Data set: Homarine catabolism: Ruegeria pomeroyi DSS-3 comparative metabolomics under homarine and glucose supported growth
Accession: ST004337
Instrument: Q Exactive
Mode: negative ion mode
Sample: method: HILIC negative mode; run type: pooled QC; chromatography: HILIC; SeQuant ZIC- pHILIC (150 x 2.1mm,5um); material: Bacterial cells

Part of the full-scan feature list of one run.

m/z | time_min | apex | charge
194.068 | 23.85 | 8.8e4 | -
185.082 | 23.85 | 8.5e4 | -
251.078 | 23.85 | 6.4e4 | -
240.089 | 23.85 | 5.9e4 | -
137.046 | 23.87 | 3.7e5 | -
172.970 | 23.87 | 1.6e5 | -
220.084 | 23.87 | 1.3e5 | -
106.016 | 23.87 | 1.1e5 | -
150.049 | 23.87 | 8.3e4 | -
162.041 | 23.87 | 7.2e4 | -
103.039 | 23.87 | 7.1e4 | -
146.046 | 23.87 | 6.7e4 | -
125.054 | 23.87 | 6.6e4 | -
200.067 | 23.87 | 5.9e4 | -
141.000 | 23.89 | 6.5e4 | -
255.100 | 23.89 | 5.4e4 | -
234.063 | 23.89 | 5.4e4 | -
172.036 | 23.89 | 5.0e4 | -
201.078 | 23.90 | 2.0e5 | -
248.079 | 23.90 | 9.2e4 | -
228.070 | 23.90 | 8.3e4 | -
247.084 | 23.90 | 5.4e4 | -
147.055 | 23.92 | 1.1e5 | -
203.093 | 23.93 | 1.3e5 | -
119.060 | 23.93 | 1.1e5 | -
84.989 | 23.93 | 8.3e4 | -
163.025 | 23.93 | 7.8e4 | -
87.019 | 23.95 | 3.0e5 | -
106.016 | 23.95 | 1.1e5 | -
61.009 | 23.95 | 9.5e4 | -
151.038 | 23.95 | 6.6e4 | -
111.038 | 23.95 | 6.1e4 | -
164.939 | 23.97 | 8.4e4 | -
137.071 | 23.97 | 6.4e4 | -
152.009 | 23.97 | 4.9e4 | -
61.017 | 23.98 | 3.1e5 | -
123.066 | 23.98 | 5.5e4 | -
108.044 | 24.00 | 1.7e5 | -
94.040 | 24.00 | 1.5e5 | -
256.890 | 24.00 | 7.9e4 | -
224.067 | 24.00 | 6.6e4 | -
101.034 | 24.01 | 2.9e5 | -
120.971 | 24.01 | 1.5e5 | -
122.071 | 24.01 | 9.5e4 | -
156.056 | 24.01 | 8.8e4 | -
75.019 | 24.01 | 8.2e4 | -
61.001 | 24.03 | 1.9e5 | -
106.016 | 24.03 | 1.5e5 | -
101.982 | 24.03 | 8.0e4 | -
160.062 | 24.04 | 2.0e5 | -
99.055 | 24.04 | 1.9e5 | -
153.049 | 24.04 | 1.3e5 | -
186.051 | 24.04 | 1.3e5 | -
236.079 | 24.04 | 1.1e5 | -
64.018 | 24.04 | 8.8e4 | -
84.021 | 24.04 | 8.4e4 | -
120.032 | 24.04 | 8.1e4 | -
214.080 | 24.04 | 8.1e4 | -
186.067 | 24.04 | 7.8e4 | -
181.036 | 24.04 | 7.6e4 | -
258.100 | 24.04 | 7.1e4 | -
112.027 | 24.06 | 1.2e5 | -
70.029 | 24.06 | 1.1e5 | -
61.998 | 24.06 | 1.1e5 | -
174.078 | 24.06 | 1.0e5 | -
80.024 | 24.06 | 1.0e5 | -
176.082 | 24.06 | 9.9e4 | -
158.072 | 24.06 | 5.7e4 | -
121.028 | 24.07 | 1.1e5 | -
121.059 | 24.07 | 6.7e4 | -
103.039 | 24.07 | 6.4e4 | -
114.055 | 24.07 | 6.4e4 | -
101.023 | 24.09 | 3.6e5 | -
117.020 | 24.09 | 2.5e5 | -
159.030 | 24.09 | 2.3e5 | -
124.039 | 24.09 | 2.2e5 | -
163.050 | 24.09 | 2.0e5 | -
219.088 | 24.09 | 1.8e5 | -
172.051 | 24.09 | 1.6e5 | -
200.057 | 24.09 | 1.4e5 | -
191.093 | 24.09 | 1.2e5 | -
100.022 | 24.09 | 1.2e5 | -
250.095 | 24.09 | 1.1e5 | -
203.093 | 24.09 | 1.0e5 | -
71.024 | 24.09 | 1.0e5 | -
145.040 | 24.09 | 9.3e4 | -
152.082 | 24.09 | 8.1e4 | -
125.046 | 24.09 | 8.0e4 | -
262.095 | 24.09 | 7.3e4 | -
177.077 | 24.11 | 3.0e5 | -
104.024 | 24.11 | 2.9e5 | -
89.013 | 24.11 | 2.9e5 | -
132.019 | 24.11 | 2.6e5 | -
96.055 | 24.11 | 2.0e5 | -
92.013 | 24.11 | 1.7e5 | -
103.002 | 24.11 | 1.6e5 | -
96.044 | 24.11 | 1.3e5 | -
244.084 | 24.11 | 1.1e5 | -
126.066 | 24.11 | 1.0e5 | -
226.888 | 24.11 | 8.7e4 | -
63.961 | 24.11 | 7.2e4 | -
173.056 | 24.11 | 6.0e4 | -
190.062 | 24.12 | 2.1e5 | -
188.057 | 24.12 | 2.1e5 | -
218.068 | 24.12 | 2.0e5 | -
153.066 | 24.12 | 1.8e5 | -
162.078 | 24.12 | 1.1e5 | -
231.088 | 24.12 | 1.0e5 | -
216.052 | 24.12 | 8.9e4 | -
158.035 | 24.14 | 2.0e5 | -
61.017 | 24.14 | 1.8e5 | -
190.081 | 24.14 | 6.2e4 | -
82.960 | 24.14 | 6.0e4 | -
115.022 | 24.14 | 5.7e4 | -
135.043 | 24.14 | 5.4e4 | -
204.089 | 24.15 | 1.0e5 | -
204.052 | 24.15 | 9.0e4 | -
167.065 | 24.15 | 7.2e4 | -
162.041 | 24.15 | 7.0e4 | -
128.054 | 24.15 | 6.8e4 | -
148.062 | 24.15 | 6.3e4 | -
190.073 | 24.17 | 1.9e5 | -
181.061 | 24.17 | 1.1e5 | -
163.070 | 24.17 | 6.4e4 | -
169.051 | 24.17 | 6.2e4 | -
205.073 | 24.18 | 3.9e5 | -
167.057 | 24.18 | 2.4e5 | -
221.068 | 24.18 | 2.3e5 | -
112.022 | 24.18 | 1.5e5 | -
164.082 | 24.18 | 1.2e5 | -
195.088 | 24.18 | 1.2e5 | -
165.049 | 24.18 | 1.1e5 | -
155.009 | 24.18 | 8.4e4 | -
151.038 | 24.18 | 5.2e4 | -
112.050 | 24.20 | 2.3e5 | -
151.025 | 24.20 | 1.4e5 | -
66.017 | 24.20 | 1.3e5 | -
124.027 | 24.20 | 8.6e4 | -
137.046 | 24.21 | 3.7e5 | -
61.001 | 24.21 | 3.4e5 | -
115.050 | 24.21 | 2.5e5 | -
142.040 | 24.21 | 1.1e5 | -
125.046 | 24.21 | 9.3e4 | -
278.089 | 24.21 | 8.7e4 | -
115.075 | 24.23 | 3.0e5 | -
137.054 | 24.23 | 2.2e5 | -
189.041 | 24.23 | 1.9e5 | -
117.029 | 24.23 | 1.4e5 | -
131.045 | 24.23 | 1.4e5 | -
64.018 | 24.23 | 9.5e4 | -
130.050 | 24.23 | 9.5e4 | -
84.989 | 24.23 | 8.7e4 | -
226.887 | 24.23 | 8.6e4 | -
169.072 | 24.23 | 7.9e4 | -
162.049 | 24.23 | 7.9e4 | -
143.009 | 24.23 | 6.0e4 | -
233.068 | 24.24 | 1.2e5 | -
234.063 | 24.24 | 7.6e4 | -
222.063 | 24.24 | 6.8e4 | -
140.009 | 24.24 | 6.7e4 | -
155.056 | 24.24 | 6.2e4 | -
82.048 | 24.26 | 6.6e4 | -
180.077 | 24.28 | 2.7e5 | -
195.052 | 24.28 | 1.9e5 | -
141.066 | 24.28 | 1.6e5 | -
208.072 | 24.28 | 1.5e5 | -
183.040 | 24.28 | 1.5e5 | -
117.045 | 24.28 | 1.2e5 | -
196.036 | 24.28 | 1.2e5 | -
158.046 | 24.28 | 1.2e5 | -
235.083 | 24.28 | 1.2e5 | -
165.066 | 24.28 | 1.1e5 | -
185.046 | 24.28 | 1.1e5 | -
152.034 | 24.28 | 8.2e4 | -
215.068 | 24.28 | 6.7e4 | -
222.052 | 24.28 | 6.7e4 | -
242.068 | 24.28 | 6.4e4 | -
226.073 | 24.28 | 6.3e4 | -
167.045 | 24.29 | 3.4e5 | -
203.057 | 24.29 | 3.3e5 | -
165.041 | 24.29 | 3.1e5 | -
147.030 | 24.29 | 2.6e5 | -
108.055 | 24.29 | 2.4e5 | -
217.073 | 24.29 | 1.9e5 | -
184.036 | 24.29 | 1.5e5 | -
223.083 | 24.29 | 1.4e5 | -
115.029 | 24.29 | 1.4e5 | -
185.056 | 24.29 | 1.3e5 | -
163.025 | 24.29 | 1.2e5 | -
174.030 | 24.29 | 1.2e5 | -
178.073 | 24.29 | 1.1e5 | -
161.035 | 24.29 | 1.0e5 | -
146.054 | 24.29 | 1.0e5 | -
176.082 | 24.29 | 8.8e4 | -
104.034 | 24.29 | 8.8e4 | -
158.056 | 24.29 | 6.9e4 | -
264.074 | 24.29 | 6.5e4 | -
229.073 | 24.29 | 6.4e4 | -
206.076 | 24.29 | 6.0e4 | -
276.074 | 24.29 | 5.9e4 | -
135.067 | 24.31 | 1.3e5 | -
80.024 | 24.31 | 9.9e4 | -
256.084 | 24.31 | 6.3e4 | -
123.030 | 24.32 | 2.4e5 | -
122.024 | 24.32 | 2.2e5 | -
120.027 | 24.32 | 1.2e5 | -
193.036 | 24.32 | 1.1e5 | -
204.052 | 24.32 | 1.0e5 | -
250.948 | 24.32 | 8.3e4 | -
186.067 | 24.32 | 6.0e4 | -
61.027 | 24.32 | 5.7e4 | -
176.057 | 24.34 | 1.6e5 | -
95.060 | 24.34 | 9.1e4 | -
121.028 | 24.34 | 8.8e4 | -
197.056 | 24.34 | 6.6e4 | -
166.957 | 24.34 | 4.9e4 | -
61.016 | 24.35 | 2.7e5 | -
131.045 | 24.35 | 1.3e5 | -
181.036 | 24.37 | 1.0e5 | -
107.060 | 24.37 | 5.9e4 | -
220.073 | 24.37 | 5.7e4 | -
121.028 | 24.39 | 1.4e5 | -
61.036 | 24.39 | 1.2e5 | -
251.078 | 24.39 | 9.9e4 | -
294.085 | 24.39 | 6.0e4 | -
184.072 | 24.40 | 1.6e5 | -
157.011 | 24.40 | 8.1e4 | -
209.068 | 24.42 | 2.3e5 | -
61.115 | 24.42 | 2.0e5 | -
74.993 | 24.42 | 1.2e5 | -
77.013 | 24.42 | 1.1e5 | -
262.095 | 24.42 | 8.0e4 | -
61.009 | 24.43 | 1.1e5 | -
68.024 | 24.43 | 8.9e4 | -
256.891 | 24.43 | 8.4e4 | -
250.094 | 24.43 | 8.0e4 | -
207.088 | 24.45 | 1.9e5 | -
138.019 | 24.45 | 1.7e5 | -
248.079 | 24.45 | 9.5e4 | -
142.050 | 24.45 | 8.7e4 | -
63.961 | 24.45 | 8.1e4 | -
213.062 | 24.45 | 7.3e4 | -
111.008 | 24.45 | 7.0e4 | -
162.030 | 24.46 | 3.4e5 | -
99.027 | 24.46 | 2.2e5 | -
149.054 | 24.46 | 1.9e5 | -
144.019 | 24.46 | 1.5e5 | -
188.046 | 24.46 | 1.3e5 | -
93.045 | 24.46 | 1.2e5 | -
219.052 | 24.46 | 1.1e5 | -
204.052 | 24.46 | 1.1e5 | -
174.041 | 24.46 | 1.0e5 | -
85.998 | 24.46 | 9.5e4 | -
211.083 | 24.46 | 9.5e4 | -
150.049 | 24.46 | 9.2e4 | -
144.040 | 24.46 | 8.9e4 | -
143.035 | 24.46 | 8.7e4 | -
103.029 | 24.46 | 8.7e4 | -
262.907 | 24.46 | 7.8e4 | -
174.078 | 24.46 | 7.2e4 | -
136.014 | 24.48 | 2.7e5 | -
61.017 | 24.48 | 2.6e5 | -
169.061 | 24.48 | 1.6e5 | -
214.081 | 24.48 | 1.2e5 | -
123.833 | 24.48 | 8.5e4 | -
122.071 | 24.48 | 6.8e4 | -
68.997 | 24.48 | 6.4e4 | -
154.946 | 24.48 | 4.8e4 | -
196.072 | 24.49 | 2.1e5 | -
156.029 | 24.49 | 1.1e5 | -
224.067 | 24.49 | 8.8e4 | -
208.084 | 24.49 | 7.2e4 | -
218.057 | 24.49 | 4.8e4 | -
198.051 | 24.51 | 1.5e5 | -
83.032 | 24.51 | 1.3e5 | -
106.016 | 24.51 | 1.2e5 | -
226.881 | 24.51 | 8.3e4 | -
135.038 | 24.53 | 1.5e5 | -
93.019 | 24.53 | 1.0e5 | -
237.063 | 24.53 | 9.8e4 | -
78.958 | 24.53 | 8.4e4 | -
231.089 | 24.53 | 7.0e4 | -
146.045 | 24.53 | 6.7e4 | -
208.036 | 24.54 | 5.3e4 | -
165.030 | 24.56 | 1.9e5 | -
87.044 | 24.56 | 1.8e5 | -
115.022 | 24.56 | 8.8e4 | -
126.019 | 24.58 | 4.0e5 | -
137.046 | 24.58 | 3.5e5 | -
90.018 | 24.58 | 2.1e5 | -
166.025 | 24.58 | 2.0e5 | -
159.040 | 24.58 | 1.8e5 | -
232.084 | 24.58 | 1.8e5 | -
89.023 | 24.58 | 1.6e5 | -
206.057 | 24.58 | 1.4e5 | -
127.998 | 24.58 | 9.6e4 | -
151.033 | 24.58 | 9.4e4 | -
171.138 | 24.58 | 6.1e4 | -
271.095 | 24.58 | 4.9e4 | -
84.989 | 24.59 | 1.1e5 | -
121.028 | 24.59 | 9.5e4 | -
124.027 | 24.59 | 7.6e4 | -
113.023 | 24.59 | 7.6e4 | -
103.039 | 24.59 | 7.1e4 | -
206.068 | 24.61 | 1.3e5 | -
131.045 | 24.61 | 1.2e5 | -
225.063 | 24.61 | 1.0e5 | -
152.034 | 24.61 | 1.0e5 | -
180.041 | 24.62 | 3.7e5 | -
192.041 | 24.62 | 1.8e5 | -
210.052 | 24.62 | 1.3e5 | -
139.033 | 24.62 | 7.8e4 | -
61.037 | 24.62 | 7.3e4 | -
274.094 | 24.62 | 5.3e4 | -
181.072 | 24.64 | 1.8e5 | -
183.052 | 24.64 | 1.3e5 | -
95.060 | 24.64 | 1.1e5 | -
250.948 | 24.64 | 9.0e4 | -
123.008 | 24.64 | 7.8e4 | -
247.083 | 24.64 | 6.8e4 | -
262.907 | 24.64 | 6.5e4 | -
79.016 | 24.64 | 6.3e4 | -
177.041 | 24.65 | 3.0e5 | -
109.014 | 24.65 | 1.5e5 | -
117.029 | 24.65 | 1.4e5 | -
81.008 | 24.65 | 9.4e4 | -
155.057 | 24.65 | 8.1e4 | -
294.085 | 24.65 | 7.6e4 | -
229.073 | 24.65 | 6.1e4 | -
215.068 | 24.65 | 5.8e4 | -
170.056 | 24.67 | 3.3e5 | -
135.055 | 24.67 | 3.0e5 | -
194.056 | 24.67 | 2.9e5 | -
144.029 | 24.67 | 2.8e5 | -
79.029 | 24.67 | 2.8e5 | -
132.019 | 24.67 | 2.6e5 | -
171.040 | 24.67 | 2.0e5 | -
142.061 | 24.67 | 1.9e5 | -
168.077 | 24.67 | 1.8e5 | -
128.045 | 24.67 | 1.7e5 | -
80.013 | 24.67 | 1.5e5 | -
124.003 | 24.67 | 1.4e5 | -
181.061 | 24.67 | 1.0e5 | -
202.062 | 24.67 | 8.8e4 | -
126.055 | 24.67 | 7.4e4 | -
176.082 | 24.67 | 7.2e4 | -
95.026 | 24.67 | 6.9e4 | -
222.063 | 24.67 | 6.9e4 | -
264.074 | 24.67 | 5.9e4 | -
123.038 | 24.69 | 2.5e5 | -
157.061 | 24.69 | 1.4e5 | -
104.034 | 24.69 | 1.0e5 | -
140.054 | 24.69 | 7.6e4 | -
197.056 | 24.69 | 7.6e4 | -
111.038 | 24.70 | 8.8e4 | -
131.009 | 24.70 | 8.1e4 | -
119.060 | 24.70 | 7.9e4 | -
222.052 | 24.70 | 7.4e4 | -
108.027 | 24.72 | 1.8e5 | -
265.058 | 24.72 | 8.3e4 | -
116.927 | 24.72 | 8.0e4 | -
246.100 | 24.72 | 7.9e4 | -
63.999 | 24.72 | 6.4e4 | -
195.040 | 24.72 | 5.4e4 | -
154.025 | 24.73 | 3.0e5 | -
117.018 | 24.73 | 2.6e5 | -
106.016 | 24.73 | 1.8e5 | -
197.067 | 24.73 | 1.4e5 | -
215.057 | 24.73 | 1.4e5 | -
228.070 | 24.73 | 7.3e4 | -
61.002 | 24.75 | 1.3e5 | -
156.907 | 24.75 | 6.6e4 | -
201.041 | 24.75 | 6.4e4 | -
211.047 | 24.75 | 5.5e4 | -
114.030 | 24.76 | 1.5e5 | -
146.054 | 24.76 | 8.9e4 | -
121.028 | 24.78 | 1.5e5 | -
203.093 | 24.78 | 9.6e4 | -
144.040 | 24.78 | 8.5e4 | -
135.043 | 24.78 | 7.2e4 | -
111.030 | 24.78 | 6.4e4 | -
278.089 | 24.78 | 5.1e4 | -
106.016 | 24.79 | 1.8e5 | -
151.014 | 24.79 | 1.4e5 | -
84.021 | 24.79 | 9.4e4 | -
151.038 | 24.79 | 6.3e4 | -
158.056 | 24.79 | 6.3e4 | -
208.036 | 24.79 | 5.7e4 | -
179.065 | 24.79 | 5.3e4 | -
135.055 | 24.81 | 2.4e5 | -
61.017 | 24.81 | 2.0e5 | -
136.039 | 24.81 | 1.2e5 | -
164.057 | 24.81 | 1.1e5 | -
64.018 | 24.81 | 9.0e4 | -
156.041 | 24.82 | 3.2e5 | -
102.055 | 24.82 | 1.7e5 | -
192.077 | 24.82 | 1.7e5 | -
117.029 | 24.82 | 1.3e5 | -
122.071 | 24.82 | 8.2e4 | -
174.078 | 24.82 | 8.1e4 | -
